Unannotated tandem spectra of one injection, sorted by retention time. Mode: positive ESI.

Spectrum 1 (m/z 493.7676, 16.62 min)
mz | int
:--- | :---
239.055 | 15
253.175 | 7
268.998 | 10
279.142 | 8
341.030 | 8
379.289 | 9
381.253 | 100
382.216 | 13
421.160 | 9
435.210 | 12
447.265 | 10
448.297 | 9
449.379 | 13
474.298 | 8
475.347 | 18
476.088 | 8
476.355 | 10
477.289 | 18

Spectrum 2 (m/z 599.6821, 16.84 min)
mz | int
:--- | :---
202.147 | 2
252.772 | 2
267.116 | 4
317.183 | 100
318.120 | 15
319.179 | 6
324.181 | 3
353.959 | 3
412.084 | 2
454.334 | 3
499.351 | 3
527.368 | 3
542.304 | 2
563.357 | 6
581.416 | 6
582.520 | 4
583.369 | 5
597.928 | 3

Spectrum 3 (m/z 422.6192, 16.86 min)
mz | int
:--- | :---
134.135 | 14
148.101 | 14
162.159 | 2
296.174 | 4
321.089 | 4
322.236 | 11
336.248 | 100
337.244 | 30
338.207 | 3
350.200 | 10
351.290 | 3
364.330 | 2
377.222 | 3
378.289 | 2

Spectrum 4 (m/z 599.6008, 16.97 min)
mz | int
:--- | :---
226.922 | 8
309.204 | 9
317.138 | 100
318.183 | 9
335.081 | 7
371.166 | 7
415.241 | 7
498.159 | 8
499.291 | 7
516.365 | 7
533.194 | 8
539.459 | 8
553.292 | 7
565.422 | 33
581.321 | 8
582.438 | 12
583.370 | 16
597.995 | 14

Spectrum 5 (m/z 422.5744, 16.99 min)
mz | int
:--- | :---
134.097 | 9
148.126 | 13
176.162 | 3
195.027 | 2
296.263 | 4
321.107 | 4
322.236 | 9
323.214 | 2
336.231 | 100
337.252 | 33
338.190 | 3
350.311 | 8
351.273 | 9
352.243 | 2
364.207 | 2
365.219 | 2
377.257 | 3
378.318 | 3

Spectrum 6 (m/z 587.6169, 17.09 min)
mz | int
:--- | :---
297.222 | 5
335.141 | 58
336.056 | 11
415.179 | 4
421.209 | 5
445.276 | 5
463.272 | 3
467.334 | 3
473.133 | 5
474.280 | 60
475.295 | 18
476.331 | 5
486.274 | 5
530.299 | 100
531.319 | 43
532.378 | 9
543.474 | 7
568.411 | 9

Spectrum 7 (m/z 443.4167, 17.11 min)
mz | int
:--- | :---
216.169 | 49
247.191 | 61
261.116 | 100
275.000 | 46
275.733 | 49
311.361 | 60
381.339 | 60
382.228 | 46
384.343 | 63
385.164 | 100
386.167 | 50
396.110 | 79
399.123 | 63
423.383 | 57
425.235 | 60
426.343 | 68
427.120 | 46
441.369 | 49

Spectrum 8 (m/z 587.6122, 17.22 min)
mz | int
:--- | :---
296.334 | 37
333.196 | 15
335.149 | 50
375.186 | 15
393.150 | 18
445.327 | 14
449.650 | 12
474.272 | 39
475.272 | 18
530.343 | 100
531.264 | 51
543.310 | 30
568.606 | 40
569.297 | 38
569.547 | 15
570.374 | 21
571.365 | 16
585.438 | 17

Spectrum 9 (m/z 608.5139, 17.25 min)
mz | int
:--- | :---
268.818 | 10
355.019 | 27
438.995 | 10
463.277 | 12
467.291 | 20
471.260 | 9
482.228 | 11
508.819 | 9
549.264 | 16
551.392 | 16
565.334 | 11
571.323 | 11
580.284 | 100
581.352 | 21
590.350 | 21
591.287 | 13
606.343 | 37
606.566 | 10

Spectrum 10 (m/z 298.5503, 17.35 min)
mz | int
:--- | :---
100.024 | 7
140.990 | 28
229.895 | 12
236.960 | 14
237.215 | 16
239.111 | 8
251.147 | 41
252.021 | 10
255.053 | 38
268.227 | 55
270.286 | 100
270.774 | 59
279.052 | 15

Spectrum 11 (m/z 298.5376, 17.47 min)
mz | int
:--- | :---
134.990 | 88
140.084 | 100
201.054 | 56
268.116 | 65
273.872 | 94
279.145 | 25

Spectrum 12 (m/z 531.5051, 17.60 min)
mz | int
:--- | :---
269.175 | 37
339.201 | 34
347.060 | 35
349.093 | 89
350.169 | 35
377.168 | 31
429.173 | 46
444.679 | 50
451.331 | 32
462.749 | 53
473.272 | 85
480.401 | 34
483.407 | 32
504.241 | 44
512.429 | 34
513.358 | 53
514.292 | 41
515.271 | 100

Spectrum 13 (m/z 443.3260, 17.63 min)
mz | int
:--- | :---
213.175 | 27
217.197 | 38
226.865 | 56
261.089 | 95
271.100 | 25
275.140 | 31
306.800 | 55
311.211 | 81
323.177 | 30
331.138 | 24
367.335 | 35
379.283 | 32
385.244 | 88
400.272 | 27
425.250 | 100
426.273 | 59
427.261 | 40
441.223 | 33

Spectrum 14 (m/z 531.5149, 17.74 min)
mz | int
:--- | :---
273.113 | 39
349.150 | 100
403.248 | 52
449.138 | 44
473.374 | 54
485.385 | 45
487.332 | 65
491.070 | 46
510.010 | 47
511.266 | 78
512.269 | 50
513.348 | 62
513.563 | 44
514.221 | 38
514.464 | 39
515.303 | 77
528.473 | 38
529.341 | 60

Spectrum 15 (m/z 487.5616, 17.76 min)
mz | int
:--- | :---
175.030 | 40
202.977 | 38
244.143 | 47
259.114 | 46
305.090 | 66
315.146 | 49
403.714 | 47
427.260 | 41
441.488 | 56
442.829 | 44
445.230 | 56
463.435 | 52
468.222 | 46
468.448 | 43
469.352 | 100
470.253 | 51
471.420 | 40
478.172 | 64

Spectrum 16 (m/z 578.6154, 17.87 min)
mz | int
:--- | :---
282.321 | 9
296.286 | 84
297.348 | 13
314.303 | 25
447.228 | 9
531.200 | 10
531.386 | 5
533.156 | 10
533.391 | 7
534.141 | 5
536.282 | 5
559.538 | 9
560.532 | 100
561.111 | 7
561.573 | 46
562.552 | 8
567.265 | 7
576.385 | 18

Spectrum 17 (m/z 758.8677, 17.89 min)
mz | int
:--- | :---
266.949 | 33
415.077 | 33
429.028 | 82
430.034 | 42
503.044 | 42
521.576 | 100
676.474 | 34
694.385 | 44
710.473 | 47
712.960 | 43
717.202 | 35
737.589 | 34
738.441 | 64
739.447 | 64
740.606 | 37
752.566 | 50
753.465 | 76
755.446 | 82

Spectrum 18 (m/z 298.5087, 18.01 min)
mz | int
:--- | :---
140.049 | 10
142.053 | 9
158.176 | 10
182.053 | 11
198.962 | 9
237.928 | 12
238.183 | 20
250.870 | 14
261.210 | 19
275.022 | 11
278.101 | 13
278.703 | 8
279.097 | 100
280.147 | 11
280.928 | 10
284.053 | 9
295.832 | 10
296.774 | 8

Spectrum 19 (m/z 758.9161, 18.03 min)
mz | int
:--- | :---
266.908 | 34
431.027 | 32
478.234 | 47
503.015 | 49
505.028 | 35
521.342 | 34
521.548 | 34
576.531 | 33
589.477 | 34
665.297 | 35
693.306 | 36
710.915 | 76
711.444 | 40
715.511 | 50
737.185 | 31
738.492 | 100
739.524 | 72
756.543 | 38

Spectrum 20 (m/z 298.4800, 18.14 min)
mz | int
:--- | :---
108.053 | 21
153.928 | 33
167.116 | 34
183.087 | 18
195.178 | 25
198.866 | 18
205.115 | 19
211.022 | 17
237.022 | 23
254.209 | 43
263.223 | 24
273.708 | 59
274.834 | 23
279.268 | 100
279.796 | 49
281.068 | 73
292.710 | 34
294.245 | 23

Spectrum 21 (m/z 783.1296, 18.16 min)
mz | int
:--- | :---
502.220 | 28
521.366 | 28
597.372 | 100
598.400 | 61
662.430 | 30
719.497 | 45
721.333 | 82
721.592 | 36
722.274 | 44
734.784 | 34
740.264 | 39
741.336 | 40
757.332 | 29
762.537 | 35
763.462 | 94
764.700 | 35
765.439 | 26
781.531 | 28

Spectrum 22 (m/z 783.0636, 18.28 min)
mz | int
:--- | :---
466.105 | 61
502.226 | 52
668.866 | 71
676.584 | 60
702.532 | 49
732.522 | 49
734.863 | 58
735.337 | 100
736.570 | 48
739.603 | 82
741.022 | 51
744.760 | 60
750.094 | 63
758.839 | 91
761.244 | 58
763.517 | 79
764.199 | 82
765.536 | 56

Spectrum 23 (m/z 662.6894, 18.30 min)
mz | int
:--- | :---
336.119 | 32
337.096 | 10
449.259 | 14
495.236 | 43
496.059 | 5
499.455 | 6
543.309 | 100
544.299 | 15
549.232 | 42
550.232 | 10
551.234 | 41
552.271 | 18
583.226 | 5
607.281 | 28
608.391 | 7
637.798 | 5
643.238 | 5
659.400 | 7

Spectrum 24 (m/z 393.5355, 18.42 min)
mz | int
:--- | :---
134.081 | 17
251.196 | 15
254.046 | 21
265.197 | 30
267.160 | 19
268.136 | 100
269.161 | 77
277.078 | 17
299.209 | 16
322.274 | 26
323.235 | 25
333.175 | 29
334.017 | 21
335.007 | 15
371.102 | 15
375.271 | 33
376.284 | 39
377.275 | 22

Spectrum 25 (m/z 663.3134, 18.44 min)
mz | int
:--- | :---
336.144 | 21
354.193 | 6
449.199 | 10
495.177 | 9
496.264 | 7
543.310 | 100
544.363 | 32
545.375 | 6
549.243 | 39
550.079 | 4
551.355 | 29
552.249 | 12
583.313 | 5
585.228 | 4
607.336 | 31
608.374 | 7
615.426 | 5
647.342 | 8

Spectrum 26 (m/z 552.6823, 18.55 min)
mz | int
:--- | :---
359.846 | 10
361.862 | 100
362.895 | 11
455.165 | 11
474.227 | 8
491.046 | 20
491.800 | 15
492.392 | 19
493.119 | 21
494.055 | 12
497.195 | 7
499.988 | 12
522.463 | 8
523.147 | 14
523.520 | 9
531.038 | 7
534.144 | 14
550.678 | 7

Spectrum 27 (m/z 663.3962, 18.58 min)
mz | int
:--- | :---
336.100 | 33
354.197 | 11
361.873 | 6
449.200 | 10
495.229 | 17
496.239 | 9
543.328 | 100
544.281 | 19
544.450 | 10
549.239 | 43
550.287 | 7
551.269 | 64
552.278 | 21
607.327 | 43
608.333 | 16
616.361 | 5
645.303 | 6
647.233 | 10

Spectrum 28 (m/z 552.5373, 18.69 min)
mz | int
:--- | :---
361.865 | 100
362.858 | 12
455.258 | 10
474.450 | 7
490.275 | 12
490.720 | 9
491.401 | 12
491.879 | 15
492.242 | 20
492.578 | 7
492.928 | 15
493.471 | 12
493.750 | 8
494.109 | 10
494.775 | 7
523.160 | 19
523.702 | 15
534.164 | 8

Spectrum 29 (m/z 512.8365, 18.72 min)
mz | int
:--- | :---
434.174 | 72
455.117 | 95
471.703 | 49
486.431 | 66
487.230 | 48
490.402 | 47
490.677 | 55
491.881 | 62
494.703 | 50
503.471 | 52
504.454 | 59
504.758 | 52
505.295 | 90
505.975 | 72
506.788 | 47
507.241 | 70
507.757 | 69
511.227 | 100

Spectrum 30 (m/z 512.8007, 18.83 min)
mz | int
:--- | :---
453.020 | 52
485.719 | 73
486.325 | 64
487.308 | 94
491.040 | 94
492.040 | 52
492.681 | 76
493.262 | 49
493.658 | 56
494.162 | 80
504.191 | 47
504.505 | 57
505.016 | 71
505.491 | 46
507.012 | 80
509.330 | 50
510.711 | 52
511.186 | 100

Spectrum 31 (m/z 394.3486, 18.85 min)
mz | int
:--- | :---
134.112 | 23
185.121 | 16
213.165 | 17
226.147 | 11
251.141 | 17
268.136 | 100
269.193 | 46
322.232 | 19
323.206 | 22
334.137 | 16
335.293 | 32
337.140 | 18
370.715 | 11
372.846 | 17
375.363 | 15
376.222 | 34
377.229 | 42
385.362 | 13

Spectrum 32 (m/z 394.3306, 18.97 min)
mz | int
:--- | :---
120.053 | 19
173.019 | 22
251.183 | 20
252.101 | 21
267.107 | 26
268.108 | 100
269.118 | 44
283.218 | 22
322.182 | 22
323.185 | 17
334.189 | 31
335.053 | 44
336.081 | 22
350.011 | 18
368.192 | 19
376.215 | 66
377.201 | 39
378.133 | 36

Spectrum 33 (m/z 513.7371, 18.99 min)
mz | int
:--- | :---
474.061 | 100
484.681 | 54
487.155 | 51
490.964 | 60
491.379 | 64
492.603 | 83
493.205 | 87
493.903 | 90
494.549 | 72
496.052 | 51
496.547 | 67
496.853 | 52
497.819 | 57
503.972 | 51
504.873 | 51
505.656 | 90
506.542 | 64
512.204 | 70

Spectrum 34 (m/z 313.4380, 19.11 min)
mz | int
:--- | :---
109.135 | 100
110.048 | 30
123.074 | 38
137.115 | 21
165.070 | 37
182.990 | 48
212.021 | 20
255.115 | 28
257.198 | 67
271.045 | 28
272.054 | 20
274.834 | 19
277.302 | 25
283.834 | 20
289.696 | 41
295.234 | 25
296.806 | 39
297.186 | 17

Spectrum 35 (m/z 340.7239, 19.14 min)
mz | int
:--- | :---
111.128 | 61
123.085 | 26
125.115 | 23
158.084 | 37
173.085 | 20
227.241 | 18
228.990 | 24
231.217 | 22
265.299 | 77
285.074 | 50
298.033 | 20
304.356 | 27
311.053 | 53
312.178 | 24
321.020 | 100
322.229 | 48
328.869 | 35
336.741 | 25

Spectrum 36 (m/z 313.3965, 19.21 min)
mz | int
:--- | :---
123.114 | 22
125.022 | 21
145.188 | 15
152.116 | 15
163.147 | 18
177.084 | 12
181.084 | 9
225.209 | 17
228.054 | 8
242.116 | 15
253.147 | 11
257.278 | 100
268.303 | 11
269.181 | 20
283.803 | 21
294.866 | 9
296.092 | 11
297.335 | 9

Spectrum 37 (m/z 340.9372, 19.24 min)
mz | int
:--- | :---
111.132 | 35
137.085 | 28
151.178 | 34
157.084 | 35
195.117 | 29
199.119 | 61
247.093 | 25
247.254 | 31
255.055 | 23
265.150 | 34
283.123 | 27
293.084 | 30
296.178 | 31
311.272 | 25
312.197 | 100
323.209 | 37
324.272 | 54
332.992 | 75

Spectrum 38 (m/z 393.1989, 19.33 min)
mz | int
:--- | :---
121.022 | 21
149.023 | 48
157.115 | 22
199.086 | 41
209.116 | 29
213.071 | 32
251.067 | 27
259.209 | 31
267.124 | 52
268.131 | 100
269.128 | 70
270.147 | 23
297.079 | 28
332.154 | 21
335.250 | 49
374.838 | 25
383.182 | 22
393.195 | 23

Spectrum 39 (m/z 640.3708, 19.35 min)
mz | int
:--- | :---
186.178 | 27
196.141 | 100
213.992 | 13
214.179 | 21
330.771 | 19
361.334 | 74
427.366 | 28
527.259 | 35
574.245 | 52
597.426 | 8
599.992 | 20
604.489 | 8
615.960 | 24
617.523 | 24
619.397 | 41
622.333 | 39
624.781 | 34
634.053 | 24

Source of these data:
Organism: Fungi
Acquired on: amaZon X
Preparation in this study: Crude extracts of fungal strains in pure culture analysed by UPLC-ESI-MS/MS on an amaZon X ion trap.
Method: UPLC-ESI-MS/MS, amaZon X
Setting: root endosphere isolate
Material: crude extract of pure fungal culture
Study: Metabolomics-based chemotaxonomy of root endophytic fungi - UPLC-ESI-MS/MS dataset
MassIVE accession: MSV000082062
